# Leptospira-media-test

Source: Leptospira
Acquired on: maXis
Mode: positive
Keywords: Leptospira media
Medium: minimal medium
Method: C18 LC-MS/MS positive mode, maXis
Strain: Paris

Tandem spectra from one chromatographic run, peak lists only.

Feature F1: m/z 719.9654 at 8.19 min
strong (>30%): 311.2953
medium (5-30%): 133.0862 312.2990 577.5182 578.5233
weak (<5%): 89.0610 177.1144 287.1488 331.1779 717.4658

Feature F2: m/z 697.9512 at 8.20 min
strong (>30%): 311.2952
medium (5-30%): 89.0610 133.0854 177.1132 312.2989
weak (<5%): 131.0683 261.1339 267.2666 331.1792 481.2629

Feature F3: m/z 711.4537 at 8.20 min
strong (>30%): 311.2963
medium (5-30%): 89.0617 133.0860 312.3017 393.2112 656.4001 656.9084 678.4175 678.9213 679.4176

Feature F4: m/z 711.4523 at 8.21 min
strong (>30%): 311.2963
medium (5-30%): 133.0868 283.2633 312.2998 656.4077 678.4168 678.9219 679.4149 679.9271 708.4071

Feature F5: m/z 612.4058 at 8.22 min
strong (>30%): 311.2978
medium (5-30%): 89.0590 133.0832 199.1028 243.1241 267.2663 312.3015 313.3043 609.3726 609.8843

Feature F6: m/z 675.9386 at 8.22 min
strong (>30%): 311.2968
medium (5-30%): 89.0609 133.0861 312.2986 673.4476
weak (<5%): 177.1122 267.2672 311.2234 375.1986 672.4369

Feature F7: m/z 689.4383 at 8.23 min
strong (>30%): 311.2962
medium (5-30%): 184.0722 283.2654 312.2985 313.2717 551.5081 634.3745 656.4056 656.9117 657.4048

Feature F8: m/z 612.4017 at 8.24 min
strong (>30%): 311.2964
medium (5-30%): 89.0624 133.0846 155.0692 177.1138 312.3001 375.2002 609.3716 609.8672 610.3688

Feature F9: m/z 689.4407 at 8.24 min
strong (>30%): 311.2949
medium (5-30%): 133.0869 283.2613 312.2989 393.2098 551.5084 634.3885 656.4055 656.9096 657.4064

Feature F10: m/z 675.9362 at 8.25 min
strong (>30%): 311.2951
medium (5-30%): 89.0606 133.0852 312.2996 672.4391 673.4426
weak (<5%): 155.0728 177.1119 239.1479 287.1466

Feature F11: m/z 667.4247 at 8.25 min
strong (>30%): 311.2962
medium (5-30%): 95.0880 312.2968 634.3910 634.8928
weak (<5%): 283.2625 339.2935 635.8906

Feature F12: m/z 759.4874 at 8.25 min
strong (>30%): 759.4859
medium (5-30%): 283.2625 311.2981 312.3019 678.4240 678.9177 700.4247 700.9261 722.4393 722.9448
